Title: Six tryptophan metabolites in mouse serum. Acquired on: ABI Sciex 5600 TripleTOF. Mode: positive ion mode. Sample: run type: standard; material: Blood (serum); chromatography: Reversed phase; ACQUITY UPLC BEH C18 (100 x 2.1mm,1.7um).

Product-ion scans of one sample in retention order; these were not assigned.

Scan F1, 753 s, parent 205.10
S, over 30%: 91.0554 / 123.0787 / 144.0960 / 149.0216 / 205.1036

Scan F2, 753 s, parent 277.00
S, over 30%: 147.1176 / 179.0781 / 179.1130 / 217.8580 / 235.1605 / 259.2002
M, 10 to 30%: 79.0536 / 127.8682

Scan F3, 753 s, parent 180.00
S, over 30%: 108.0793 / 120.9565
M, 10 to 30%: 77.0416

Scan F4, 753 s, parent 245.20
S, over 30%: 203.8713 / 209.1850 / 227.1779
M, 10 to 30%: 101.0749 / 181.1724 / 216.8954 / 231.8613

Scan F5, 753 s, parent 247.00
S, over 30%: 124.0843 / 124.0983 / 177.0879 / 201.1234 / 205.8563
M, 10 to 30%: 118.9634 / 189.1207 / 201.0874

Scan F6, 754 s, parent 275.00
S, over 30%: 215.8707 / 233.8581 / 257.2302
M, 10 to 30%: 69.0684 / 144.0612 / 187.0745 / 204.9975 / 257.2653

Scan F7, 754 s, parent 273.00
S, over 30%: 67.0607 / 228.1984 / 254.8646
M, 10 to 30%: 227.1334
W, up to 10%: 105.0716 / 128.0575 / 149.1422

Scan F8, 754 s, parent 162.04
S, over 30%: 73.0274 / 116.0715
M, 10 to 30%: 70.0662 / 99.9678 / 115.9611 / 130.0579 / 144.0662
W, up to 10%: 55.9345 / 57.9336 / 98.9658 / 146.0929 / 147.0807

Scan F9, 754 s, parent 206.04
S, over 30%: 73.0292

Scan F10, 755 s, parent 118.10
S, over 30%: 58.0648 / 59.0725 / 72.9377
M, 10 to 30%: 55.9345 / 71.9292 / 76.9320
W, up to 10%: 59.9294 / 61.9263 / 89.9067 / 89.9403

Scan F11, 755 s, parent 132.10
S, over 30%: 62.9279 / 72.9344 / 89.9409 / 103.9607
M, 10 to 30%: 56.9341 / 63.9283 / 71.9295 / 113.9565
W, up to 10%: 73.9370 / 90.9046

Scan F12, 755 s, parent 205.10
S, over 30%: 115.0549 / 128.0638 / 149.0261 / 159.1149 / 187.0416
M, 10 to 30%: 77.0372
W, up to 10%: 135.0428

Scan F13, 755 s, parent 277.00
S, over 30%: 179.1032 / 235.1673
M, 10 to 30%: 57.0704 / 131.0867 / 159.0793 / 231.1743
W, up to 10%: 159.1194 / 169.0926 / 174.9716 / 175.0771 / 177.1053 / 177.1245 / 183.1107 / 183.1231 / 201.1223

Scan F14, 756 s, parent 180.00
S, over 30%: 77.0366 / 134.0898

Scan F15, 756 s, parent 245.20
S, over 30%: 227.1811
M, 10 to 30%: 57.0698 / 57.9369 / 68.0591 / 202.8536 / 227.1641
W, up to 10%: 83.0481

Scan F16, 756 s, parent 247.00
S, over 30%: 159.1096 / 229.1021 / 229.1577
M, 10 to 30%: 159.0775 / 205.0843 / 229.1288

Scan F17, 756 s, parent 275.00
S, over 30%: 133.0983

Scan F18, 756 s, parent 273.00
S, over 30%: 55.0516 / 81.0764 / 135.0764 / 168.8691 / 228.1975 / 231.9139
M, 10 to 30%: 151.1521 / 255.2496

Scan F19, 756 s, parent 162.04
S, over 30%: 73.0278
M, 10 to 30%: 70.0666 / 116.0681 / 144.0632
W, up to 10%: 98.9572 / 119.0689 / 120.0839 / 132.0845

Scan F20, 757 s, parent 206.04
S, over 30%: 73.0254

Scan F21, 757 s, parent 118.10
S, over 30%: 58.0656 / 72.9364
M, 10 to 30%: 55.9344 / 59.0724 / 59.9300 / 71.9287
W, up to 10%: 56.9447 / 61.9274 / 76.9319 / 89.9377

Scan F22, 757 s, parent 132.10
S, over 30%: 62.9286 / 72.9356 / 90.9381 / 103.9566
M, 10 to 30%: 71.9294 / 73.9371 / 90.9026
W, up to 10%: 61.9264 / 72.9250 / 89.9327 / 89.9416 / 113.9544

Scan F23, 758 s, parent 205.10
S, over 30%: 123.0819 / 189.0914
M, 10 to 30%: 135.1159 / 149.0195 / 159.0802 / 177.1264

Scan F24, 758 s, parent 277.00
S, over 30%: 119.0474 / 179.1068 / 235.1702
M, 10 to 30%: 161.0921
W, up to 10%: 133.0621 / 221.1191 / 259.2044

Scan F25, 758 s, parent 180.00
S, over 30%: 73.0435 / 134.0923 / 138.9693
M, 10 to 30%: 135.1027

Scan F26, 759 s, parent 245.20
S, over 30%: 128.0615 / 147.0782 / 181.1771 / 203.8580 / 203.8699 / 209.1716
M, 10 to 30%: 125.0602

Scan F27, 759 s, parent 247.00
S, over 30%: 121.0984 / 173.0964 / 205.1176 / 218.8784
M, 10 to 30%: 171.1178

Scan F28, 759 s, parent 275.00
S, over 30%: 133.1093 / 173.0946 / 215.8654 / 219.1013
M, 10 to 30%: 116.9399

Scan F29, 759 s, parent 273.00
S, over 30%: 58.0703 / 133.1003 / 164.8728 / 185.0623 / 193.1589 / 211.1740 / 228.1895 / 228.2025 / 255.2224
M, 10 to 30%: 67.0545 / 166.8889 / 175.1462 / 231.8590 / 254.8801

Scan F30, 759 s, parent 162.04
S, over 30%: 73.0277 / 116.0720
M, 10 to 30%: 70.0644 / 98.9605 / 145.0932
W, up to 10%: 57.9328 / 131.0754

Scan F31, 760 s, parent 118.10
S, over 30%: 58.0644 / 72.9371
M, 10 to 30%: 55.9336 / 59.0726 / 59.9291 / 71.9292 / 76.9316
W, up to 10%: 61.9262 / 89.9346 / 89.9409

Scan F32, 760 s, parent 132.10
S, over 30%: 62.9292 / 72.9337
M, 10 to 30%: 61.9262 / 73.9351 / 89.9391 / 90.9019 / 103.9526
W, up to 10%: 113.9559 / 113.9649

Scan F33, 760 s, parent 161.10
S, over 30%: 74.9347 / 77.0398 / 115.0545 / 128.0631 / 133.0648 / 146.0785
M, 10 to 30%: 55.9325 / 57.9326 / 89.0363 / 90.0483 / 91.0505 / 161.1024

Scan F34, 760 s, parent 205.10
S, over 30%: 115.0533 / 123.0787 / 149.0217 / 177.1227 / 187.1112
M, 10 to 30%: 116.9994 / 119.0851

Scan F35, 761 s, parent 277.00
S, over 30%: 235.1703
M, 10 to 30%: 79.0480 / 259.1638

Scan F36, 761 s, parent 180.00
S, over 30%: 108.0859

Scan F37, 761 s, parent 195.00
S, over 30%: 77.0380 / 95.0481 / 149.0556 / 163.0741 / 167.0678
M, 10 to 30%: 65.0381 / 89.0562 / 93.0293 / 121.0277 / 135.0815 / 149.1389
W, up to 10%: 91.0535 / 136.0429 / 159.1105

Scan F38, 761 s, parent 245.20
S, over 30%: 55.0507 / 115.9653 / 175.8672 / 199.1071 / 216.8917 / 227.1806
M, 10 to 30%: 181.1525 / 209.1779

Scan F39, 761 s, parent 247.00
S, over 30%: 124.0921 / 201.1295 / 205.8604

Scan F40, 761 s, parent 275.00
S, over 30%: 95.0806 / 215.1507 / 257.2642
M, 10 to 30%: 146.9559

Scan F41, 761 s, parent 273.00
S, over 30%: 228.1966
M, 10 to 30%: 129.0634 / 151.1426 / 169.0799 / 175.1492 / 187.1160 / 227.0707 / 228.1859
W, up to 10%: 81.0707

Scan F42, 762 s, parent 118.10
S, over 30%: 58.0640 / 72.9372
M, 10 to 30%: 55.9331 / 59.0725 / 59.9300 / 71.9290 / 76.9317
W, up to 10%: 61.9266 / 89.9395

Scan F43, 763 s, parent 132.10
S, over 30%: 62.9280 / 103.9491
M, 10 to 30%: 61.9266 / 72.9364 / 73.9359 / 90.8999 / 106.9282
W, up to 10%: 55.9388 / 62.9808 / 102.9483

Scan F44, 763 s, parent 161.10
S, over 30%: 74.9368 / 115.0585 / 133.0630 / 161.0971
M, 10 to 30%: 57.9305 / 77.0404 / 91.0552 / 105.0680 / 116.0569 / 129.0706 / 131.0862 / 133.0983 / 145.0796 / 146.0794
W, up to 10%: 65.0395

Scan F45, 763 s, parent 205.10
S, over 30%: 105.0659 / 135.1142 / 159.1149 / 187.1101
M, 10 to 30%: 149.0337
W, up to 10%: 65.0350

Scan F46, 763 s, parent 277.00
S, over 30%: 57.0667 / 91.0501 / 231.1771
M, 10 to 30%: 119.0835 / 179.1064 / 199.0249

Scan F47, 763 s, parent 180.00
S, over 30%: 108.0830 / 120.9531 / 138.9635

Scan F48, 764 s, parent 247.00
S, over 30%: 172.8551 / 201.0383
M, 10 to 30%: 57.0683 / 124.0921 / 159.0847

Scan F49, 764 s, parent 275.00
S, over 30%: 119.0820 / 160.9689 / 170.1120
M, 10 to 30%: 173.0955 / 229.1523

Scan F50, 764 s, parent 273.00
S, over 30%: 164.8710 / 175.1425 / 228.1961 / 231.1406
M, 10 to 30%: 185.1333 / 228.2110

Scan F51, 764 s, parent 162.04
S, over 30%: 73.0283 / 116.0677
M, 10 to 30%: 57.9358 / 146.1040
W, up to 10%: 70.0657 / 98.9588 / 99.9671 / 127.9792 / 144.0696 / 147.1072

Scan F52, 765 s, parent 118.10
S, over 30%: 58.0651 / 72.9373
M, 10 to 30%: 59.0725 / 59.9287 / 71.9294 / 76.9341 / 89.9387
W, up to 10%: 55.9337 / 56.0471 / 56.9413 / 57.9337 / 61.9263

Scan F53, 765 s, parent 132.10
S, over 30%: 62.9288 / 72.9371 / 90.9046 / 90.9420 / 103.9538
M, 10 to 30%: 55.9321 / 56.9354 / 61.9255 / 63.9258 / 71.9272 / 73.9374 / 89.9416 / 90.9753
W, up to 10%: 86.0953

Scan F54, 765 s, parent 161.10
S, over 30%: 161.1023
M, 10 to 30%: 55.9335 / 84.9622 / 115.0513 / 118.0728 / 119.0873 / 131.0824 / 133.1053 / 145.0727 / 146.0852
W, up to 10%: 65.0361 / 74.9375 / 105.0672 / 118.0391

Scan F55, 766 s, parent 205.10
S, over 30%: 123.0772 / 175.1116
M, 10 to 30%: 105.0705 / 107.0800 / 121.0237 / 149.0224

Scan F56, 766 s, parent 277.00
S, over 30%: 171.1319 / 171.1463 / 199.0317 / 219.1378 / 235.1734
M, 10 to 30%: 129.0793 / 231.1008

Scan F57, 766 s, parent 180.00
S, over 30%: 108.0814
M, 10 to 30%: 107.0457

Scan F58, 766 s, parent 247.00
S, over 30%: 124.0849 / 201.1262 / 205.8622

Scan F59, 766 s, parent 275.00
S, over 30%: 109.1060 / 155.0819 / 160.9720 / 243.1153 / 247.0865 / 257.2548

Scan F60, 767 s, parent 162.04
S, over 30%: 73.0282 / 116.0728
M, 10 to 30%: 57.9361 / 99.9699
W, up to 10%: 58.9435 / 70.0622 / 72.0463 / 84.9443 / 98.9668 / 146.0948

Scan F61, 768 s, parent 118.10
S, over 30%: 58.0653
M, 10 to 30%: 55.9344 / 59.0732 / 71.9296 / 72.9355 / 76.9330 / 89.9385
W, up to 10%: 57.8964 / 57.9344 / 58.9418 / 59.9299 / 59.9365 / 61.9286

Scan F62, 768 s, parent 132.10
S, over 30%: 62.9287 / 103.9529
M, 10 to 30%: 61.9285 / 71.9278 / 72.9329 / 72.9375 / 89.9351 / 113.9595
W, up to 10%: 73.9349 / 86.0963 / 90.8968 / 90.9399

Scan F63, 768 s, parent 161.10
S, over 30%: 57.9341 / 133.0633 / 133.0981 / 145.0746
M, 10 to 30%: 74.9317 / 77.0382 / 78.9260 / 118.0769
